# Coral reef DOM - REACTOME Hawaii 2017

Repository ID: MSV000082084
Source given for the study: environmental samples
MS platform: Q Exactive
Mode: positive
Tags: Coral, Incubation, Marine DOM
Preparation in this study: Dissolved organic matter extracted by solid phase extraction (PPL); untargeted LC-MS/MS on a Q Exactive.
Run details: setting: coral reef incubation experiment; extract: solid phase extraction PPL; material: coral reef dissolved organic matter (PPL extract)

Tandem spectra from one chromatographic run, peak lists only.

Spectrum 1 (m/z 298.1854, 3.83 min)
#,质荷比,相对强度
1,83.049,0.09
2,101.060,1.00
3,115.075,0.09
4,117.091,0.64
5,147.065,0.17
6,165.076,0.07
7,175.133,0.10
8,205.107,0.12
9,263.149,0.05
10,281.159,0.38

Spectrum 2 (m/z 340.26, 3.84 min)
#,质荷比,相对强度
1,96.082,0.18
2,111.086,0.13
3,113.107,0.08
4,114.091,0.18
5,178.123,0.06
6,209.165,0.49
7,226.191,0.06
8,227.175,0.20
9,322.249,1.00
10,340.259,0.81

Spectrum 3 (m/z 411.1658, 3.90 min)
#,质荷比,相对强度
1,157.084,0.02
2,197.115,0.09
3,215.126,0.05
4,255.157,0.18
5,271.152,0.03
6,273.167,0.18
7,313.198,0.42
8,353.125,0.03
9,393.161,0.03
10,411.166,1.00

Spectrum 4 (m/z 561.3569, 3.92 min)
#,质荷比,相对强度
1,115.075,0.06
2,133.065,0.05
3,135.081,0.16
4,151.075,0.04
5,165.037,0.03
6,173.096,0.06
7,178.123,1.00
8,189.091,0.05
9,191.107,0.03
10,516.299,0.29

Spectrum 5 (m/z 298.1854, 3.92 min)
#,质荷比,相对强度
1,83.049,0.08
2,101.060,1.00
3,115.075,0.12
4,117.091,0.59
5,147.065,0.12
6,165.076,0.06
7,175.133,0.06
8,205.107,0.10
9,217.144,0.05
10,281.159,0.36

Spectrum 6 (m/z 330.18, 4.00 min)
#,质荷比,相对强度
1,83.049,0.03
2,117.091,0.11
3,120.995,0.06
4,138.022,0.15
5,139.006,0.10
6,175.080,1.00
7,179.037,0.08
8,196.064,0.03
9,285.134,0.03
10,295.118,0.03

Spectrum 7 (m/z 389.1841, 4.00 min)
#,质荷比,相对强度
1,99.080,0.02
2,115.075,0.02
3,117.091,0.23
4,120.995,0.27
5,139.006,1.00
6,157.017,0.09
7,175.133,0.03
8,179.037,0.04
9,197.048,0.25
10,255.089,0.03

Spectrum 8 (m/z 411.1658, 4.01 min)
#,质荷比,相对强度
1,139.073,0.02
2,178.999,0.02
3,197.115,0.10
4,215.126,0.02
5,255.157,0.21
6,271.151,0.03
7,273.167,0.19
8,313.198,0.44
9,393.157,0.02
10,411.166,1.00

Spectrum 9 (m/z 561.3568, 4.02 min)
#,质荷比,相对强度
1,115.075,0.05
2,133.065,0.09
3,135.080,0.13
4,151.075,0.04
5,165.037,0.06
6,173.096,0.05
7,178.123,1.00
8,189.091,0.04
9,221.165,0.03
10,516.299,0.36

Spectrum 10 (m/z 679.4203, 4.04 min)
#,质荷比,相对强度
1,81.070,0.02
2,83.049,0.06
3,105.070,0.03
4,127.075,0.06
5,133.065,0.08
6,135.080,0.14
7,151.075,0.04
8,173.096,0.03
9,178.123,1.00
10,634.363,0.28

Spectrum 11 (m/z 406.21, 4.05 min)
#,质荷比,相对强度
1,117.091,0.25
2,120.995,0.21
3,139.006,1.00
4,157.017,0.11
5,175.133,0.05
6,197.048,0.40
7,215.059,0.05
8,255.090,0.11
9,313.131,0.05
10,389.184,0.06

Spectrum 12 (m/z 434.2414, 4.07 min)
#,质荷比,相对强度
1,117.091,0.22
2,120.995,0.14
3,139.006,1.00
4,157.017,0.15
5,197.048,0.46
6,212.099,0.16
7,255.089,0.12
8,353.124,0.08
9,389.184,0.16
10,416.137,0.08

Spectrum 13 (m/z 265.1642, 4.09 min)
#,质荷比,相对强度
1,81.070,0.30
2,83.049,0.99
3,85.065,0.24
4,87.044,0.26
5,99.044,1.00
6,101.060,0.62
7,109.065,0.10
8,127.075,0.79
9,159.102,0.10
10,189.112,0.15

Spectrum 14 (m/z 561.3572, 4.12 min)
#,质荷比,相对强度
1,115.075,0.07
2,133.065,0.05
3,135.080,0.17
4,151.075,0.04
5,165.037,0.03
6,173.096,0.06
7,178.123,1.00
8,189.091,0.05
9,191.107,0.03
10,516.299,0.27

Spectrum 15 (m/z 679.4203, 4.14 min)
#,质荷比,相对强度
1,81.070,0.03
2,83.049,0.07
3,105.070,0.03
4,127.075,0.06
5,133.065,0.11
6,135.080,0.13
7,151.075,0.04
8,165.037,0.04
9,178.123,1.00
10,634.363,0.32

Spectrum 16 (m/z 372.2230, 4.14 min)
#,质荷比,相对强度
1,87.044,0.03
2,89.060,0.29
3,100.112,0.02
4,103.039,0.02
5,117.055,1.00
6,133.086,0.23
7,161.081,0.11
8,177.112,0.06
9,355.197,0.10
10,372.218,0.03

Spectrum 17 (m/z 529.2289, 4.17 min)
#,质荷比,相对强度
1,83.049,0.04
2,315.178,0.03
3,333.188,0.02
4,373.220,0.17
5,389.215,0.03
6,391.231,0.16
7,413.251,0.02
8,431.262,0.37
9,511.219,0.02
10,529.229,1.00

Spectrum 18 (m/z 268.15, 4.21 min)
#,质荷比,相对强度
1,75.044,0.01
2,111.086,0.13
3,163.075,0.06
4,165.091,0.02
5,177.115,0.10
6,193.086,1.00
7,223.097,0.43
8,236.128,0.04

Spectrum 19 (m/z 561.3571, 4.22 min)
#,质荷比,相对强度
1,105.070,0.03
2,115.075,0.07
3,133.065,0.05
4,135.081,0.15
5,151.076,0.04
6,173.096,0.07
7,178.123,1.00
8,189.091,0.05
9,191.107,0.03
10,516.299,0.27

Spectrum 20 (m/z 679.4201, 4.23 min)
#,质荷比,相对强度
1,81.070,0.03
2,83.049,0.06
3,105.070,0.03
4,127.075,0.07
5,133.065,0.06
6,135.080,0.15
7,151.075,0.04
8,173.096,0.02
9,178.123,1.00
10,634.362,0.20

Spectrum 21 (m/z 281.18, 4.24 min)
#,质荷比,相对强度
1,75.027,0.09
2,91.021,0.14
3,111.086,1.00
4,117.091,0.31
5,147.047,0.78
6,173.118,0.08
7,178.123,0.12
8,205.089,0.10
9,263.131,0.30
10,266.121,0.18

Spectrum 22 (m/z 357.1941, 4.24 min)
#,质荷比,相对强度
1,75.027,0.15
2,91.021,0.32
3,101.042,0.06
4,103.021,0.08
5,115.075,0.16
6,117.037,0.03
7,117.091,0.51
8,129.037,0.09
9,147.048,1.00
10,175.133,0.20

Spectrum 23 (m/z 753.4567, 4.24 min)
#,质荷比,相对强度
1,83.049,0.05
2,127.075,0.05
3,133.065,0.06
4,135.080,0.12
5,151.076,0.04
6,173.096,0.03
7,177.115,0.27
8,178.123,1.00
9,221.165,0.33
10,708.399,0.23

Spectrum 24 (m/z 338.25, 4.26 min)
#,质荷比,相对强度
1,84.081,0.18
2,87.044,0.04
3,97.065,0.04
4,102.091,0.37
5,115.075,0.10
6,160.133,0.09
7,274.201,0.77
8,306.227,1.00
9,320.114,0.04
10,320.151,0.04

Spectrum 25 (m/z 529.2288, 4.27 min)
#,质荷比,相对强度
1,83.049,0.02
2,315.178,0.06
3,333.188,0.02
4,373.220,0.13
5,389.215,0.02
6,391.230,0.15
7,431.262,0.34
8,453.176,0.02
9,511.219,0.02
10,529.229,1.00

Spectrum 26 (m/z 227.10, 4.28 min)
#,质荷比,相对强度
1,90.995,0.04
2,93.010,1.00
3,100.112,0.54
4,107.085,0.05
5,109.065,0.06
6,117.091,0.32
7,123.081,0.04
8,145.947,0.03
9,151.052,0.21
10,209.166,0.20

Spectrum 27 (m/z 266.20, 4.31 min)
#,质荷比,相对强度
1,75.044,0.06
2,97.065,0.01
3,112.007,0.02
4,115.075,0.05
5,117.091,0.06
6,133.086,0.05
7,173.117,0.01
8,191.128,0.02
9,220.919,1.00
10,249.170,0.16

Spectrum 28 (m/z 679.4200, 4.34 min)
#,质荷比,相对强度
1,81.070,0.02
2,83.049,0.06
3,105.070,0.03
4,127.075,0.07
5,133.065,0.06
6,135.080,0.20
7,151.075,0.05
8,173.096,0.05
9,178.123,1.00
10,634.363,0.37

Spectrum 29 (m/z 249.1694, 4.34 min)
#,质荷比,相对强度
1,75.044,1.00
2,91.039,0.11
3,97.065,0.12
4,99.080,0.04
5,113.060,0.05
6,115.075,0.28
7,117.091,0.11
8,133.086,0.55
9,191.128,0.08
10,249.170,0.07

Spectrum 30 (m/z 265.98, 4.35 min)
#,质荷比,相对强度
1,75.044,0.15
2,97.065,0.05
3,115.075,0.19
4,117.091,0.03
5,129.018,0.08
6,133.086,0.19
7,185.081,0.04
8,191.128,0.05
9,220.919,1.00
10,249.170,0.17

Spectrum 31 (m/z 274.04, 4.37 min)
#,质荷比,相对强度
1,107.049,0.01
2,168.102,0.01
3,168.965,0.04
4,196.960,0.17
5,198.975,0.03
6,214.970,0.12
7,242.018,1.00
8,274.044,0.03

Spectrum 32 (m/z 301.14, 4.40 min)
#,质荷比,相对强度
1,75.044,0.58
2,93.010,1.00
3,97.065,0.09
4,99.080,0.07
5,113.060,0.06
6,115.075,0.15
7,133.086,0.30
8,151.052,0.62
9,173.118,0.05
10,209.094,0.07

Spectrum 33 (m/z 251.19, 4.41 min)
#,质荷比,相对强度
1,75.044,0.02
2,81.070,0.02
3,99.080,0.06
4,101.096,0.04
5,115.075,0.06
6,117.091,1.00
7,135.102,0.01
8,157.123,0.02
9,175.133,0.17
10,193.144,0.08

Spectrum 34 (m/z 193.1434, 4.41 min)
#,质荷比,相对强度
1,75.044,0.48
2,83.086,0.53
3,89.060,0.45
4,101.060,1.00
5,101.096,1.00
6,117.091,0.10
7,119.070,0.65
8,119.107,0.10
9,137.081,0.16
10,193.144,0.09

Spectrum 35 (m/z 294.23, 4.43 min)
#,质荷比,相对强度
1,75.044,0.14
2,97.065,0.04
3,115.075,0.17
4,117.091,0.11
5,133.086,0.17
6,155.957,0.04
7,173.117,0.07
8,191.128,0.06
9,249.170,0.53
10,262.870,1.00

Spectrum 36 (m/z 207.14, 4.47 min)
#,质荷比,相对强度
1,84.081,1.00
2,85.089,0.03
3,102.091,0.27
4,107.049,0.04
5,117.091,0.12
6,133.065,0.03
7,135.081,0.10
8,161.096,0.07
9,189.055,0.03
10,207.143,0.30

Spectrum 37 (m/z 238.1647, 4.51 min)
#,质荷比,相对强度
1,77.060,0.03
2,87.044,0.13
3,99.080,0.02
4,105.055,0.11
5,115.075,0.02
6,117.091,0.60
7,145.086,1.00
8,161.117,0.06
9,163.097,0.02
10,221.139,0.24

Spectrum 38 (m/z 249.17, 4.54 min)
#,质荷比,相对强度
1,75.044,0.32
2,87.080,0.03
3,97.065,0.34
4,99.080,0.04
5,113.060,0.03
6,115.075,1.00
7,117.091,0.11
8,133.086,0.15
9,173.117,0.04
10,249.170,0.05

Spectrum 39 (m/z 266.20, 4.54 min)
#,质荷比,相对强度
1,75.044,0.11
2,87.081,0.02
3,97.065,0.20
4,99.080,0.02
5,115.075,1.00
6,117.091,0.11
7,133.086,0.09
8,173.117,0.06
9,231.159,0.08
10,249.170,0.17

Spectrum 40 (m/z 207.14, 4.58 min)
#,质荷比,相对强度
1,84.081,1.00
2,85.089,0.04
3,87.044,0.03
4,102.091,0.27
5,117.091,0.06
6,131.107,0.48
7,135.080,0.09
8,161.096,0.07
9,190.086,0.06
10,207.144,0.30

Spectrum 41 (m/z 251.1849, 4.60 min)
#,质荷比,相对强度
1,97.065,0.02
2,99.080,0.06
3,101.096,0.02
4,115.075,0.07
5,117.091,1.00
6,135.102,0.02
7,157.122,0.02
8,175.133,0.16
9,233.175,0.02
10,251.185,0.13

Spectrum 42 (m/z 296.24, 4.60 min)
#,质荷比,相对强度
1,101.060,0.09
2,102.063,0.05
3,103.039,0.11
4,104.042,0.04
5,115.075,0.08
6,117.091,1.00
7,118.094,0.06
8,175.133,0.31
9,233.175,0.06
10,251.185,0.86

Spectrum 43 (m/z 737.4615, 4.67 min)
#,质荷比,相对强度
1,81.070,0.02
2,83.049,0.06
3,105.070,0.03
4,127.075,0.05
5,133.065,0.08
6,135.080,0.11
7,151.075,0.04
8,173.096,0.03
9,178.123,1.00
10,692.404,0.18

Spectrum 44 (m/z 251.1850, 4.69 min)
#,质荷比,相对强度
1,97.065,0.02
2,99.080,0.07
3,101.096,0.02
4,115.075,0.07
5,117.091,1.00
6,135.102,0.02
7,175.133,0.11
8,193.144,0.01
9,233.175,0.02
10,251.185,0.12

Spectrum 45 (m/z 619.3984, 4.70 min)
#,质荷比,相对强度
1,105.070,0.02
2,115.075,0.06
3,133.065,0.04
4,135.080,0.10
5,151.075,0.03
6,173.096,0.07
7,178.123,1.00
8,189.091,0.04
9,191.106,0.02
10,574.341,0.17

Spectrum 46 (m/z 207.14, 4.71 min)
#,质荷比,相对强度
1,84.081,1.00
2,85.084,0.02
3,85.089,0.04
4,87.044,0.02
5,102.091,0.25
6,107.049,0.03
7,135.080,0.11
8,161.096,0.05
9,198.138,0.02
10,207.144,0.25

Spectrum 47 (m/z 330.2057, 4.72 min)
#,质荷比,相对强度
1,84.081,0.12
2,102.091,0.33
3,107.049,0.03
4,135.081,0.24
5,178.123,0.01
6,196.134,0.01
7,241.123,0.01
8,267.138,0.09
9,312.195,0.01
10,330.206,1.00

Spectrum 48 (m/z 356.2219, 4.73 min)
#,质荷比,相对强度
1,84.081,0.14
2,101.060,0.21
3,102.091,0.27
4,117.055,0.03
5,117.091,0.12
6,147.065,0.03
7,161.096,0.28
8,175.133,0.04
9,293.153,0.07
10,356.223,1.00

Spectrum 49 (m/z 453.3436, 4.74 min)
#,质荷比,相对强度
1,100.112,0.38
2,139.087,0.05
3,182.154,0.12
4,209.165,0.36
5,210.149,0.32
6,226.191,0.13
7,326.280,0.06
8,336.228,0.11
9,435.333,0.36
10,453.344,1.00

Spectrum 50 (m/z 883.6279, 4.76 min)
#,质荷比,相对强度
1,100.112,0.07
2,102.091,0.07
3,182.154,0.02
4,209.165,0.12
5,210.149,0.10
6,226.192,0.05
7,336.228,0.05
8,431.291,0.32
9,435.333,0.22
10,453.344,1.00

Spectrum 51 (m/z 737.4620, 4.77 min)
#,质荷比,相对强度
1,81.070,0.02
2,83.049,0.06
3,115.075,0.03
4,127.075,0.06
5,133.065,0.06
6,135.081,0.12
7,151.076,0.04
8,173.096,0.04
9,178.123,1.00
10,692.405,0.17

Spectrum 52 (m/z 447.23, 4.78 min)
#,质荷比,相对强度
1,102.091,0.09
2,117.091,0.35
3,120.995,0.25
4,139.006,1.00
5,157.017,0.10
6,175.133,0.08
7,197.048,0.28
8,216.149,0.32
9,386.233,0.08
10,431.290,0.11

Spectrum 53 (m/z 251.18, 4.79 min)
#,质荷比,相对强度
1,81.070,0.03
2,99.080,0.12
3,101.096,0.04
4,115.075,0.06
5,117.091,1.00
6,135.102,0.02
7,157.123,0.02
8,175.133,0.13
9,193.144,0.04
10,233.176,0.02

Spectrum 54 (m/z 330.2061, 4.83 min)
#,质荷比,相对强度
1,84.081,0.10
2,102.091,0.30
3,107.049,0.02
4,135.081,0.19
5,178.123,0.01
6,196.133,0.01
7,241.123,0.01
8,267.138,0.09
9,312.194,0.01
10,330.206,1.00

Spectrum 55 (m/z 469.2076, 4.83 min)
#,质荷比,相对强度
1,102.091,0.06
2,197.115,0.10
3,216.149,0.30
4,255.157,0.25
5,313.198,0.23
6,331.209,0.29
7,371.241,0.43
8,393.156,0.09
9,431.291,0.19
10,469.208,1.00

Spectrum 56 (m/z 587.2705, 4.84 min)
#,质荷比,相对强度
1,83.049,0.04
2,216.149,0.03
3,373.220,0.13
4,413.252,0.04
5,431.262,0.23
6,447.257,0.03
7,449.273,0.23
8,489.304,0.38
9,511.219,0.04
10,587.271,1.00

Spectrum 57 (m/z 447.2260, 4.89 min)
#,质荷比,相对强度
1,99.080,0.05
2,102.091,0.09
3,117.091,0.19
4,120.996,0.25
5,139.006,1.00
6,157.017,0.10
7,197.048,0.29
8,216.150,0.06
9,340.227,0.09
10,386.233,0.18

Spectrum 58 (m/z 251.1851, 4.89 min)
#,质荷比,相对强度
1,81.070,0.02
2,97.065,0.02
3,99.081,0.07
4,101.096,0.02
5,115.076,0.08
6,117.091,1.00
7,135.102,0.03
8,175.042,0.02
9,175.133,0.13
10,251.186,0.13

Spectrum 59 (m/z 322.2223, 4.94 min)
#,质荷比,相对强度
1,75.044,0.18
2,87.044,0.12
3,111.044,0.08
4,113.060,0.14
5,129.055,1.00
6,131.070,0.17
7,187.097,0.10
8,189.112,0.30
9,247.154,0.15
10,305.195,0.61

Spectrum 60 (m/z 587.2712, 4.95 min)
#,质荷比,相对强度
1,315.178,0.03
2,355.210,0.03
3,373.220,0.13
4,391.230,0.03
5,413.252,0.04
6,431.262,0.18
7,449.272,0.21
8,489.304,0.37
9,511.218,0.05
10,587.271,1.00

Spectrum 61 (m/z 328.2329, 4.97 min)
#,质荷比,相对强度
1,75.044,0.07
2,97.065,0.19
3,113.060,0.38
4,115.075,1.00
5,117.091,0.35
6,131.070,0.08
7,173.117,0.10
8,189.112,0.23
9,247.154,0.66
10,264.181,0.15

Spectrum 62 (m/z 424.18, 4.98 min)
#,质荷比,相对强度
1,75.000,0.18
2,115.076,0.15
3,117.091,1.00
4,156.972,0.67
5,174.983,0.31
6,175.133,0.23
7,215.014,0.45
8,273.056,0.57
9,291.066,0.15
10,407.149,0.10

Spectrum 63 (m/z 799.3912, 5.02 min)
#,质荷比,相对强度
1,83.049,0.04
2,104.983,0.04
3,105.070,0.03
4,133.065,0.08
5,135.081,0.10
6,151.076,0.04
7,165.037,0.04
8,178.123,1.00
9,194.118,0.05
10,754.333,0.21

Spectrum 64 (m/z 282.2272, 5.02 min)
#,质荷比,相对强度
1,87.081,0.02
2,91.039,0.04
3,97.065,0.14
4,115.075,1.00
5,117.091,0.10
6,131.070,0.24
7,149.081,0.05
8,173.117,0.16
9,218.175,0.03
10,265.165,0.05

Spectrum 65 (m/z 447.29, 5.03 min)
#,质荷比,相对强度
1,99.079,0.08
2,102.090,0.23
3,135.080,0.04
4,139.006,0.05
5,157.122,0.03
6,191.107,0.04
7,340.227,0.22
8,356.222,0.03
9,386.233,0.54
10,447.286,1.00

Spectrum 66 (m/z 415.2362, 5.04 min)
#,质荷比,相对强度
1,91.021,0.08
2,101.042,0.05
3,115.075,0.22
4,117.091,1.00
5,129.037,0.12
6,147.047,0.23
7,173.117,0.15
8,175.133,0.09
9,207.105,0.08
10,263.131,0.15

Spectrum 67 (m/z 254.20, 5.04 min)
#,质荷比,相对强度
1,84.081,0.04
2,87.081,0.02
3,97.065,0.18
4,102.091,0.07
5,103.095,0.02
6,115.075,1.00
7,117.091,0.03
8,173.117,0.13
9,190.144,0.09
10,245.165,0.02

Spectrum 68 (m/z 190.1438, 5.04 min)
#,质荷比,相对强度
1,79.054,0.03
2,86.097,0.47
3,94.065,0.03
4,96.081,0.23
5,97.065,0.07
6,114.092,0.92
7,115.076,0.06
8,117.091,0.03
9,132.102,0.07
10,190.144,1.00

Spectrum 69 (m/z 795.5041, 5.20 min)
#,质荷比,相对强度
1,83.049,0.05
2,105.070,0.03
3,115.075,0.03
4,127.075,0.05
5,133.065,0.06
6,135.081,0.10
7,151.075,0.03
8,173.096,0.04
9,178.123,1.00
10,750.447,0.14

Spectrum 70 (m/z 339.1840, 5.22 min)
#,质荷比,相对强度
1,91.021,0.14
2,111.086,0.40
3,113.042,0.17
4,115.075,0.14
5,117.091,0.46
6,145.032,0.15
7,147.048,1.00
8,178.123,0.15
9,205.089,0.24
10,321.173,0.26

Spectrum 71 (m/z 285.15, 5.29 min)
#,质荷比,相对强度
1,75.044,0.02
2,90.995,0.03
3,93.010,1.00
4,99.081,0.02
5,117.091,0.44
6,135.102,0.03
7,151.052,0.66
8,169.063,0.03
9,209.094,0.05
10,285.147,0.07

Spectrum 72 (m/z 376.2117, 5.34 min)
#,质荷比,相对强度
1,84.081,0.06
2,102.091,0.24
3,107.049,0.09
4,133.065,0.12
5,133.086,0.03
6,145.065,0.07
7,181.086,0.03
8,208.133,0.06
9,358.202,0.02
10,376.212,1.00

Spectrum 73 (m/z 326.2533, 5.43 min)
#,质荷比,相对强度
1,99.080,0.04
2,101.096,0.03
3,115.075,0.08
4,117.091,1.00
5,157.122,0.02
6,175.133,0.34
7,193.144,0.08
8,233.175,0.04
9,251.185,0.01
10,309.227,0.34

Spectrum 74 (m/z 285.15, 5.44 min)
#,质荷比,相对强度
1,90.995,0.04
2,93.010,1.00
3,99.080,0.04
4,115.075,0.06
5,117.091,0.73
6,151.052,0.53
7,169.063,0.03
8,175.133,0.10
9,209.094,0.07
10,285.146,0.10

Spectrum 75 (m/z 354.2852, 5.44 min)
#,质荷比,相对强度
1,99.080,0.04
2,101.096,0.03
3,115.075,0.11
4,117.091,1.00
5,157.122,0.02
6,175.133,0.42
7,193.144,0.07
8,233.175,0.08
9,251.185,0.02
10,309.227,0.57

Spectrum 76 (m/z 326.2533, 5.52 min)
#,质荷比,相对强度
1,97.065,0.01
2,99.080,0.05
3,101.096,0.03
4,115.075,0.09
5,117.091,1.00
6,157.122,0.02
7,175.133,0.35
8,193.144,0.04
9,233.175,0.07
10,309.227,0.34

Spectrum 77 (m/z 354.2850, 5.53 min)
#,质荷比,相对强度
1,99.080,0.05
2,101.060,0.04
3,101.096,0.03
4,103.039,0.04
5,115.075,0.11
6,117.091,1.00
7,175.133,0.41
8,193.144,0.04
9,233.175,0.10
10,309.227,0.51

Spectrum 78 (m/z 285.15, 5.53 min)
#,质荷比,相对强度
1,90.995,0.04
2,93.010,1.00
3,99.081,0.03
4,109.005,0.02
5,115.075,0.05
6,117.091,0.45
7,151.052,0.55
8,175.133,0.04
9,209.094,0.07
10,285.146,0.07

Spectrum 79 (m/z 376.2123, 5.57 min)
#,质荷比,相对强度
1,84.081,0.06
2,102.091,0.30
3,105.070,0.03
4,133.065,0.22
5,135.080,0.15
6,145.065,0.05
7,173.096,0.03
8,209.117,0.10
9,358.202,0.04
10,376.211,1.00

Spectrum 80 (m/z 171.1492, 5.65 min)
#,质荷比,相对强度
1,83.086,0.11
2,89.071,0.74
3,171.149,1.00

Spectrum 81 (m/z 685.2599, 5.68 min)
#,质荷比,相对强度
1,81.070,0.23
2,83.049,1.00
3,87.044,0.17
4,101.060,0.15
5,104.983,0.50
6,127.075,0.46
7,139.006,0.22
8,141.091,0.20
9,179.020,0.15
10,207.032,0.16

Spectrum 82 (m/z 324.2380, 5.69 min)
#,质荷比,相对强度
1,75.044,0.26
2,97.065,0.10
3,99.080,0.06
4,115.075,0.46
5,117.091,0.30
6,133.086,0.30
7,173.117,0.10
8,175.133,0.07
9,191.128,0.11
10,307.211,1.00

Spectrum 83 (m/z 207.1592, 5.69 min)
#,质荷比,相对强度
1,75.044,0.05
2,83.086,0.42
3,89.060,0.91
4,101.060,1.00
5,101.096,0.82
6,117.091,0.05
7,119.070,0.12
8,119.107,0.06
9,133.086,0.44
10,151.097,0.07

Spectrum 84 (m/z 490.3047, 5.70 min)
#,质荷比,相对强度
1,113.042,0.11
2,115.075,0.41
3,117.091,1.00
4,129.037,0.13
5,147.048,0.15
6,173.117,0.20
7,175.133,0.31
8,207.105,0.10
9,263.131,0.25
10,447.347,0.10

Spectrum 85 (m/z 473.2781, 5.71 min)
#,质荷比,相对强度
1,113.042,0.13
2,115.075,0.34
3,117.091,1.00
4,129.037,0.10
5,147.047,0.11
6,173.117,0.15
7,175.133,0.19
8,207.105,0.08
9,263.131,0.12
10,447.347,0.08

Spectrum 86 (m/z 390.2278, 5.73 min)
#,质荷比,相对强度
1,88.076,0.18
2,102.091,0.02
3,107.049,0.02
4,135.081,0.27
5,173.096,0.15
6,209.117,0.15
7,251.107,0.01
8,313.143,0.03
9,372.218,0.02
10,390.228,1.00

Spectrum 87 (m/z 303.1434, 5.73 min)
#,质荷比,相对强度
1,111.008,0.03
2,129.018,1.00
3,139.003,0.11
4,147.029,0.06
5,157.013,0.24
6,183.065,0.12
7,185.081,0.48
8,203.092,0.09
9,285.133,0.06
10,303.143,0.04

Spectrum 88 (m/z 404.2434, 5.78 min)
#,质荷比,相对强度
1,84.081,0.09
2,102.091,0.20
3,107.049,0.01
4,135.080,0.16
5,173.096,0.11
6,209.117,0.07
7,386.233,0.01
8,404.244,1.00

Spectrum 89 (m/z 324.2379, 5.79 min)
#,质荷比,相对强度
1,75.044,0.22
2,97.065,0.07
3,99.080,0.05
4,115.075,0.27
5,117.091,0.23
6,133.086,0.22
7,173.117,0.07
8,175.133,0.05
9,191.128,0.07
10,307.211,1.00

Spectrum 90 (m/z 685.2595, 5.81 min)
#,质荷比,相对强度
1,81.070,0.22
2,83.049,1.00
3,87.044,0.15
4,101.060,0.16
5,104.983,0.52
6,109.065,0.13
7,127.075,0.43
8,139.006,0.23
9,141.091,0.19
10,207.032,0.19

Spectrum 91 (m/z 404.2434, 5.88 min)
#,质荷比,相对强度
1,84.081,0.11
2,102.091,0.22
3,107.049,0.02
4,135.081,0.15
5,145.065,0.02
6,173.096,0.10
7,209.081,0.01
8,209.117,0.07
9,386.236,0.01
10,404.245,1.00

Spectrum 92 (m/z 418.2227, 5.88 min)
#,质荷比,相对强度
1,84.081,0.10
2,102.091,0.20
3,107.049,0.01
4,135.080,0.10
5,173.096,0.11
6,223.097,0.15
7,372.217,0.01
8,400.212,0.01
9,418.222,1.00

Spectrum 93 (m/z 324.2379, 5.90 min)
#,质荷比,相对强度
1,75.044,0.17
2,97.065,0.10
3,99.080,0.05
4,113.060,0.09
5,115.075,0.43
6,117.091,0.19
7,133.086,0.19
8,173.117,0.08
9,191.128,0.07
10,307.211,1.00

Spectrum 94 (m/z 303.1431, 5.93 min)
#,质荷比,相对强度
1,111.008,0.04
2,129.018,1.00
3,139.003,0.26
4,147.029,0.06
5,157.013,0.51
6,183.065,0.21
7,185.081,0.36
8,213.076,0.07
9,257.138,0.08
10,285.133,0.05

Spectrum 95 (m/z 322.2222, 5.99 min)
#,质荷比,相对强度
1,75.044,0.18
2,87.044,0.11
3,97.065,0.09
4,113.060,0.12
5,129.055,1.00
6,131.070,0.22
7,189.112,0.43
8,247.154,0.22
9,305.195,0.40
10,322.222,0.09

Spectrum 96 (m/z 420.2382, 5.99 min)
#,质荷比,相对强度
1,84.081,0.01
2,88.076,0.02
3,102.091,0.05
4,107.049,0.02
5,135.080,0.29
6,173.096,0.02
7,191.107,0.02
8,209.117,0.14
9,402.229,0.01
10,420.239,1.00

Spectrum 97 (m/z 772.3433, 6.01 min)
#,质荷比,相对强度
1,83.049,0.05
2,104.983,0.04
3,105.070,0.05
4,133.065,0.11
5,135.080,0.10
6,151.075,0.10
7,173.096,0.04
8,178.123,0.79
9,194.118,1.00
10,754.333,0.14

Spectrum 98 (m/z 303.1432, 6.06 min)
#,质荷比,相对强度
1,111.008,0.04
2,129.018,1.00
3,139.003,0.25
4,147.029,0.05
5,157.013,0.55
6,183.065,0.21
7,185.081,0.39
8,213.076,0.07
9,257.138,0.09
10,285.133,0.05

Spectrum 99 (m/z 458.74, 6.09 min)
#,质荷比,相对强度
1,75.044,0.14
2,104.983,0.18
3,115.075,0.30
4,117.091,1.00
5,133.086,0.21
6,175.133,0.35
7,178.123,0.19
8,233.175,0.10
9,441.306,0.17
10,447.347,0.10

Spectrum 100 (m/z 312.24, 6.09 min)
#,质荷比,相对强度
1,87.080,0.02
2,97.065,0.22
3,101.096,0.01
4,114.091,0.01
5,115.075,1.00
6,173.117,0.07
7,191.128,0.02
8,231.159,0.12
9,248.185,0.11
